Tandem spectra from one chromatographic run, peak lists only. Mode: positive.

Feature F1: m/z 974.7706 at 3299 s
Peak m/z | Int.
368.388 | 82
439.203 | 393
495.265 | 999
551.328 | 446
607.390 | 71

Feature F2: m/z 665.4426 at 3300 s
Peak m/z | Int.
184.188 | 37
342.401 | 72
419.287 | 36
524.714 | 48
525.740 | 42
536.740 | 31
551.389 | 35
552.585 | 74
553.615 | 127
580.747 | 173
581.688 | 184
602.761 | 37
606.143 | 38
606.878 | 83
607.763 | 190
608.598 | 901
609.662 | 999
610.658 | 35
619.966 | 42
622.066 | 30
623.786 | 42
629.820 | 106
630.861 | 53
631.687 | 35
646.810 | 582
647.688 | 556
648.792 | 238
658.073 | 37

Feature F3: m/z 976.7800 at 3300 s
Peak m/z | Int.
281.247 | 999
309.279 | 956
439.203 | 35
440.206 | 45
441.209 | 33
495.266 | 82
496.269 | 149
497.273 | 77
551.328 | 42
552.332 | 85
553.333 | 58

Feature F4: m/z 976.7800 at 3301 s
Peak m/z | Int.
496.495 | 51
551.556 | 85
552.587 | 177
553.605 | 112
607.638 | 373
608.632 | 999
609.608 | 790
610.532 | 43

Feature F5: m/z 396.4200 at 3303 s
Peak m/z | Int.
85.119 | 156
100.128 | 126
123.148 | 237
134.923 | 185
167.188 | 103
169.044 | 102
252.291 | 244
292.697 | 138
341.382 | 953
353.663 | 274
354.682 | 999
360.682 | 279

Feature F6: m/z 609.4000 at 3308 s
Peak m/z | Int.
496.513 | 66
497.491 | 96
551.789 | 39
552.688 | 334
553.577 | 999

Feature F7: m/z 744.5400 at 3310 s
Peak m/z | Int.
184.107 | 176
185.058 | 31
601.758 | 94
602.756 | 149
603.708 | 999

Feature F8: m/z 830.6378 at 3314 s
Peak m/z | Int.
184.114 | 565
214.233 | 33
247.160 | 37
492.328 | 37
536.847 | 33
537.966 | 51
575.764 | 167
631.833 | 115
643.806 | 95
644.934 | 145
645.854 | 803
647.752 | 124
661.687 | 80
675.798 | 36
717.803 | 44
718.945 | 88
732.943 | 67
742.816 | 36
743.734 | 150
756.932 | 36
770.762 | 123
771.769 | 999
772.755 | 271
786.943 | 33
795.208 | 54
812.211 | 44
812.918 | 405
813.978 | 61

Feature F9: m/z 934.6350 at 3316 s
Peak m/z | Int.
348.301 | 165
359.322 | 154
374.443 | 124
506.612 | 139
561.384 | 127
611.754 | 274
620.821 | 142
627.767 | 125
636.891 | 124
643.751 | 147
668.694 | 195
677.639 | 242
740.804 | 140
744.891 | 124
748.765 | 901
753.839 | 165
777.012 | 143
820.917 | 148
822.972 | 140
845.477 | 160
857.207 | 124
874.778 | 271
875.866 | 148
877.082 | 484
899.262 | 271
916.153 | 375
917.114 | 999
917.967 | 499

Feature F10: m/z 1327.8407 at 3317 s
Peak m/z | Int.
467.310 | 44
556.756 | 39
638.881 | 60
746.854 | 51
772.859 | 630
785.418 | 71
786.303 | 85
786.911 | 41
1037.087 | 999
1038.207 | 70
1188.473 | 36
1226.182 | 63
1235.795 | 41
1273.483 | 44
1284.219 | 76
1310.263 | 110

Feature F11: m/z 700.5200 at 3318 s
Peak m/z | Int.
335.341 | 161
336.350 | 236
337.328 | 122
364.388 | 797
365.364 | 999
366.364 | 448
390.376 | 184
391.375 | 211
392.369 | 120
559.723 | 43
681.693 | 251
682.717 | 361

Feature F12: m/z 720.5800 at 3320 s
Peak m/z | Int.
184.194 | 999
185.140 | 205
186.052 | 41
677.674 | 107

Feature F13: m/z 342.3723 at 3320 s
Peak m/z | Int.
95.084 | 105
127.996 | 71
154.164 | 35
208.209 | 32
236.216 | 48
242.952 | 34
245.966 | 58
268.330 | 147
278.240 | 90
281.689 | 138
282.751 | 58
288.999 | 49
306.370 | 53
325.233 | 999
331.032 | 32
334.834 | 36

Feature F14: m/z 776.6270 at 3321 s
Peak m/z | Int.
97.101 | 33
125.000 | 33
184.073 | 999
185.077 | 338
186.078 | 319
187.081 | 60

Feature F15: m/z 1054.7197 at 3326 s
Peak m/z | Int.
550.778 | 227
568.748 | 999
730.316 | 40
730.952 | 149
892.852 | 380
1037.207 | 48

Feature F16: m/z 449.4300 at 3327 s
Peak m/z | Int.
109.100 | 377
123.146 | 405
125.096 | 178
127.148 | 151
153.098 | 129
169.161 | 406
179.169 | 259
197.206 | 580
207.262 | 345
221.272 | 453
225.246 | 486
239.258 | 632
253.320 | 923
267.328 | 999
430.779 | 227

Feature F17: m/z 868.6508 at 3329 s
Peak m/z | Int.
337.653 | 200
363.376 | 97
559.795 | 95
601.690 | 99
616.926 | 117
623.720 | 117
628.426 | 125
673.656 | 85
674.787 | 174
681.685 | 191
682.811 | 154
683.886 | 656
685.202 | 90
730.918 | 107
739.942 | 87
742.981 | 86
755.860 | 150
756.997 | 350
768.759 | 86
780.958 | 86
808.924 | 176
809.623 | 155
810.834 | 999
811.949 | 140
837.010 | 95
849.082 | 83
850.900 | 813
851.935 | 100

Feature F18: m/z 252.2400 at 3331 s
Peak m/z | Int.
138.178 | 999
140.187 | 781
166.185 | 41
210.264 | 42

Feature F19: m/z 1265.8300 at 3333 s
Peak m/z | Int.
393.692 | 446
411.087 | 455
437.286 | 413
525.360 | 384
576.290 | 505
640.512 | 433
655.959 | 973
665.036 | 405
689.740 | 598
705.936 | 466
706.861 | 675
719.434 | 559
734.866 | 432
766.314 | 437
812.866 | 453
830.067 | 577
833.193 | 400
871.972 | 767
885.187 | 999
1005.311 | 748
1058.058 | 483
1072.146 | 513
1091.824 | 783
1094.438 | 508
1156.716 | 550
1160.097 | 443
1206.135 | 497
1258.834 | 471

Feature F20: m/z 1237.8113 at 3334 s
Peak m/z | Int.
452.949 | 364
537.465 | 354
653.840 | 273
731.729 | 333
742.123 | 321
773.219 | 567
774.990 | 435
788.643 | 278
812.860 | 772
828.856 | 249
829.798 | 571
830.786 | 729
859.009 | 274
883.739 | 310
884.811 | 732
886.721 | 321
940.237 | 881
940.890 | 653
941.934 | 321
942.879 | 251
997.042 | 881
1052.526 | 999
1108.873 | 643
1111.189 | 301
1165.506 | 259
1178.566 | 286
1220.141 | 641
1230.888 | 309

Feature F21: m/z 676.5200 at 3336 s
Peak m/z | Int.
95.086 | 66
120.125 | 34
123.117 | 37
167.176 | 45
169.867 | 33
184.073 | 126
236.747 | 38
256.926 | 37
267.286 | 82
275.855 | 35
285.242 | 92
286.247 | 121
287.249 | 61
289.353 | 33
311.258 | 571
312.261 | 999
313.264 | 582
364.262 | 122
365.263 | 106
434.980 | 39
460.018 | 39
468.078 | 41
506.585 | 35

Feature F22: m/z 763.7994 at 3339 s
Peak m/z | Int.
106.913 | 47
120.966 | 141
131.822 | 36
146.982 | 122
164.008 | 182
184.073 | 999
185.077 | 178
186.080 | 59
226.950 | 31
258.800 | 30
382.403 | 84
415.684 | 33
510.506 | 46
594.044 | 34
601.517 | 154
622.410 | 36
623.500 | 214
689.447 | 38
705.482 | 71

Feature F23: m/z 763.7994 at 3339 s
Peak m/z | Int.
184.126 | 207
185.106 | 78
384.732 | 81
388.342 | 44
577.757 | 61
578.664 | 84
579.737 | 672
623.745 | 978
624.760 | 54
641.694 | 34
704.543 | 35
705.705 | 999
706.769 | 128
721.714 | 728
722.653 | 110
746.772 | 82

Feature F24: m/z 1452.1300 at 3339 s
Peak m/z | Int.
716.779 | 81
717.846 | 109
718.810 | 999
719.706 | 37
732.847 | 128
734.810 | 693
735.837 | 74
748.843 | 124
901.930 | 34
917.919 | 114
1393.481 | 75

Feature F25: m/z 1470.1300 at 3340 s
Peak m/z | Int.
734.846 | 924
735.794 | 999
736.759 | 213
748.818 | 129
749.817 | 145
917.826 | 46
918.893 | 68
1410.435 | 44

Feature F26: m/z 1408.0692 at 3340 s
Peak m/z | Int.
515.264 | 92
634.881 | 74
671.538 | 53
690.966 | 89
692.807 | 51
734.812 | 999
736.899 | 53
747.983 | 49
774.022 | 120
809.612 | 50
811.005 | 228
814.991 | 48
857.903 | 72
872.910 | 54
885.308 | 86
899.898 | 62
957.150 | 48
1057.483 | 56
1099.917 | 55
1116.891 | 49
1151.365 | 77
1165.073 | 47
1252.921 | 49
1312.036 | 79
1320.771 | 52
1364.056 | 105
1371.488 | 50
1392.620 | 53

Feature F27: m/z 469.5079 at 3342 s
Peak m/z | Int.
153.143 | 242
189.236 | 233
203.255 | 303
217.245 | 324
301.340 | 547
311.001 | 249
324.396 | 390
329.394 | 224
340.289 | 484
341.708 | 567
368.320 | 999
369.410 | 263
383.413 | 398
385.471 | 257
391.282 | 335
395.652 | 311
406.669 | 421
411.387 | 305
412.299 | 254
414.683 | 571
423.990 | 872
424.652 | 594
434.478 | 845
438.818 | 221
439.804 | 812
450.710 | 661

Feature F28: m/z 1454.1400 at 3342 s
Peak m/z | Int.
718.788 | 910
719.805 | 999
720.793 | 210
732.808 | 93
733.852 | 125
734.798 | 562
735.787 | 613
736.777 | 143
748.827 | 116
749.812 | 120
750.870 | 34
917.823 | 81
918.891 | 112
919.903 | 35
1394.420 | 75
1395.448 | 42

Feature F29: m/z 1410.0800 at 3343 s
Peak m/z | Int.
371.867 | 217
585.180 | 222
692.764 | 634
717.965 | 391
718.871 | 725
731.875 | 206
734.944 | 999
735.837 | 873
736.876 | 795
772.952 | 428
798.900 | 190
810.965 | 529
811.781 | 540
816.714 | 249
859.019 | 477
860.104 | 648
882.592 | 197
886.867 | 202
902.983 | 213
939.028 | 227
1140.571 | 255
1201.031 | 230
1208.167 | 202
1236.128 | 357
1242.567 | 272
1308.127 | 278
1329.417 | 198
1368.897 | 224

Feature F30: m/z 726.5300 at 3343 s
Peak m/z | Int.
335.371 | 130
336.357 | 200
337.414 | 71
362.439 | 40
388.424 | 42
390.403 | 806
391.377 | 999
392.372 | 351
546.650 | 108
564.703 | 37
707.780 | 224
708.746 | 208

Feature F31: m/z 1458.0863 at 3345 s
Peak m/z | Int.
479.577 | 76
575.772 | 287
596.944 | 79
601.803 | 166
686.401 | 66
717.032 | 177
719.878 | 217
721.049 | 366
721.837 | 213
722.985 | 225
734.894 | 984
735.877 | 248
736.909 | 474
737.839 | 276
738.867 | 299
739.840 | 65
741.798 | 150
742.914 | 999
784.876 | 457
785.931 | 216
793.928 | 101
993.626 | 67
1181.041 | 63
1224.872 | 62
1372.453 | 64
1398.514 | 97
1401.323 | 77
1440.681 | 112

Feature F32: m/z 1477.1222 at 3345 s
Peak m/z | Int.
718.760 | 102
719.865 | 50
734.829 | 768
735.826 | 262
736.842 | 44
742.838 | 216
743.852 | 315
744.837 | 999
745.693 | 37
748.835 | 142
749.817 | 33
756.960 | 32
757.805 | 33
758.933 | 127
759.842 | 38
760.841 | 73
917.875 | 95
927.890 | 39
1419.515 | 63

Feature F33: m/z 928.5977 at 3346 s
Peak m/z | Int.
117.139 | 97
184.073 | 420
190.945 | 69
239.183 | 58
254.711 | 57
264.268 | 783
281.247 | 999
308.990 | 76
309.279 | 933
506.099 | 60
603.539 | 80
604.608 | 94
640.098 | 60
750.842 | 55
781.939 | 71
783.514 | 59
806.478 | 87

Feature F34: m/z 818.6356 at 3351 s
Peak m/z | Int.
184.125 | 66
631.777 | 172
632.830 | 254
633.783 | 999
634.668 | 50
760.328 | 94
760.936 | 236
800.877 | 70

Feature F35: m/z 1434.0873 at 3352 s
Peak m/z | Int.
300.038 | 54
348.800 | 81
389.104 | 60
429.475 | 55
510.024 | 60
601.869 | 63
683.678 | 46
689.530 | 54
700.829 | 73
716.815 | 507
718.855 | 999
730.976 | 276
734.976 | 230
742.233 | 60
759.698 | 111
760.863 | 981
761.803 | 95
762.883 | 153
778.429 | 47
784.923 | 68
901.934 | 122
1005.599 | 47
1011.198 | 64
1045.902 | 64
1322.774 | 56
1337.136 | 49
1375.369 | 86
1384.708 | 65

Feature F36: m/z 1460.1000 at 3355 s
Peak m/z | Int.
502.607 | 39
717.953 | 35
718.861 | 375
732.907 | 35
734.948 | 38
735.879 | 47
742.827 | 649
743.758 | 80
744.888 | 123
756.873 | 80
760.835 | 999
761.519 | 116
762.417 | 30
780.276 | 42
804.097 | 49
883.877 | 65
900.011 | 80
901.673 | 31
925.976 | 69
1297.573 | 31
1379.807 | 41

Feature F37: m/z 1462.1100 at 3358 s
Peak m/z | Int.
559.908 | 32
702.825 | 47
716.719 | 35
717.805 | 42
718.829 | 393
719.937 | 62
733.023 | 62
742.949 | 110
743.889 | 36
744.874 | 320
746.157 | 45
757.896 | 34
758.919 | 137
760.922 | 136
761.979 | 239
762.942 | 141
884.940 | 999
885.850 | 874
902.083 | 113
928.078 | 76
1124.181 | 31
1186.453 | 32
1187.885 | 31
1195.042 | 39
1314.563 | 34
1366.482 | 33
1433.603 | 139

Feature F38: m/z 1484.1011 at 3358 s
Peak m/z | Int.
601.738 | 125
718.889 | 80
720.829 | 203
721.908 | 264
724.004 | 53
736.800 | 125
739.883 | 55
742.753 | 290
747.660 | 81
748.893 | 78
751.021 | 53
760.747 | 999
761.837 | 192
762.916 | 158
763.835 | 155
764.867 | 79
766.854 | 137
774.840 | 56
776.923 | 71
782.868 | 138
783.895 | 193
784.908 | 282
850.039 | 52
946.816 | 59
1147.003 | 66
1247.984 | 56
1370.601 | 101
1478.132 | 73

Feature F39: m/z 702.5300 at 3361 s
Peak m/z | Int.
390.432 | 603
391.443 | 999
392.446 | 602
683.754 | 87
684.771 | 332

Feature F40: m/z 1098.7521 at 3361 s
Peak m/z | Int.
594.783 | 161
612.786 | 999
774.925 | 200
936.893 | 457
1081.068 | 43

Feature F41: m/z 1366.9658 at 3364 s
Peak m/z | Int.
261.823 | 177
466.299 | 233
607.468 | 149
661.676 | 213
663.705 | 399
746.698 | 192
761.970 | 311
772.488 | 157
778.937 | 394
784.822 | 333
785.890 | 310
788.358 | 178
810.886 | 999
812.037 | 325
911.626 | 168
965.482 | 155
969.531 | 169
982.409 | 166
1058.923 | 346
1104.173 | 192
1168.566 | 242
1245.650 | 199
1265.762 | 320
1268.593 | 317
1291.673 | 242
1298.764 | 160
1355.015 | 335
1363.998 | 206

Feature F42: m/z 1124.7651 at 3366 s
Peak m/z | Int.
231.024 | 156
247.734 | 214
278.249 | 180
283.068 | 359
295.309 | 370
361.330 | 151
424.124 | 238
532.612 | 201
542.889 | 174
546.433 | 315
548.212 | 322
553.745 | 155
596.908 | 285
620.874 | 392
638.945 | 999
689.642 | 175
758.338 | 205
800.999 | 370
836.274 | 179
913.395 | 293
936.120 | 276
956.053 | 396
960.292 | 211
1014.620 | 354
1017.148 | 261
1066.300 | 305
1089.392 | 539
1107.234 | 723

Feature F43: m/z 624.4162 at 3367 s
Peak m/z | Int.
367.433 | 51
369.117 | 85
385.459 | 40
392.687 | 45
400.153 | 87
439.754 | 42
468.567 | 40
489.668 | 40
495.850 | 44
498.597 | 59
512.495 | 71
517.494 | 49
540.724 | 58
546.932 | 42
553.607 | 89
562.742 | 64
564.841 | 154
565.777 | 85
566.946 | 119
568.634 | 342
577.833 | 62
579.819 | 54
589.179 | 54
590.081 | 49
605.970 | 200
606.877 | 999
607.703 | 180
617.068 | 52

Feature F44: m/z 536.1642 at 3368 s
Peak m/z | Int.
149.045 | 484
167.055 | 182
221.084 | 98
223.063 | 102
225.043 | 34
239.095 | 71
281.051 | 565
284.331 | 34
299.062 | 999
310.311 | 47
340.321 | 224
341.018 | 71
344.976 | 213
359.029 | 165
415.037 | 461
503.107 | 33

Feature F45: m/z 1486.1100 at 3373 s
Peak m/z | Int.
600.552 | 104
718.861 | 169
726.885 | 127
728.030 | 122
736.881 | 98
744.858 | 364
760.925 | 534
761.927 | 999
762.805 | 106
768.770 | 170
784.966 | 145
785.922 | 113
786.940 | 404
810.823 | 121
858.905 | 203
880.255 | 126
1079.587 | 103
1136.736 | 125
1176.559 | 120
1225.764 | 92
1230.252 | 105
1231.984 | 144
1278.261 | 195
1398.057 | 98
1452.233 | 659
1456.728 | 147
1467.319 | 149
1473.603 | 127

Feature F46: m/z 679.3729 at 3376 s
Peak m/z | Int.
184.173 | 34
322.192 | 366
537.821 | 68
623.684 | 82
661.118 | 123
662.423 | 999

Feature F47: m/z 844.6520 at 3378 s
Peak m/z | Int.
184.153 | 153
657.894 | 105
658.939 | 141
659.817 | 999
660.712 | 46
786.015 | 30
786.907 | 183
826.992 | 230

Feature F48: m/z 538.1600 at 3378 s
Peak m/z | Int.
149.045 | 603
150.044 | 57
151.041 | 149
167.055 | 210
169.052 | 74
184.073 | 128
221.086 | 78
223.066 | 86
225.058 | 47
239.095 | 77
281.051 | 495
282.052 | 186
283.049 | 510
299.061 | 958
300.063 | 408
301.059 | 999
343.017 | 89
344.975 | 55
345.980 | 40
346.973 | 202
359.029 | 86
360.027 | 51
361.026 | 216
415.036 | 148
416.037 | 137
417.035 | 987
505.104 | 246
520.504 | 84

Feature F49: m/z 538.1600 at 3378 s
Peak m/z | Int.
281.128 | 79
282.182 | 43
283.166 | 100
505.271 | 332
521.217 | 999

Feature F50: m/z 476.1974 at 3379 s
Peak m/z | Int.
109.101 | 36
123.117 | 57
149.045 | 934
167.055 | 355
207.032 | 31
221.084 | 999
225.043 | 985
227.021 | 68
239.095 | 636
281.051 | 386
285.010 | 47
295.103 | 618
299.062 | 679
313.113 | 98
355.070 | 85
369.122 | 349

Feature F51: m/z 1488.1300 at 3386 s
Peak m/z | Int.
308.260 | 161
317.292 | 76
700.763 | 75
718.886 | 158
744.711 | 150
770.488 | 218
776.846 | 72
786.984 | 562
787.864 | 450
788.885 | 224
884.847 | 999
885.836 | 495
887.022 | 96
910.846 | 892
911.972 | 558
913.314 | 82
916.375 | 73
920.312 | 92
1037.161 | 86
1174.165 | 79
1206.592 | 96
1243.577 | 108
1291.766 | 120
1375.911 | 101
1382.177 | 93
1409.300 | 132
1429.934 | 76
1472.425 | 70

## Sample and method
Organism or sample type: Homo sapiens
Mass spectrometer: LTQ Orbitrap Velos
Method: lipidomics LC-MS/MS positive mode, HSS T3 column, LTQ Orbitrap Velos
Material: primary human airway epithelial cells
Time: 48 h
Treatment: icMERS-CoV infection
Title: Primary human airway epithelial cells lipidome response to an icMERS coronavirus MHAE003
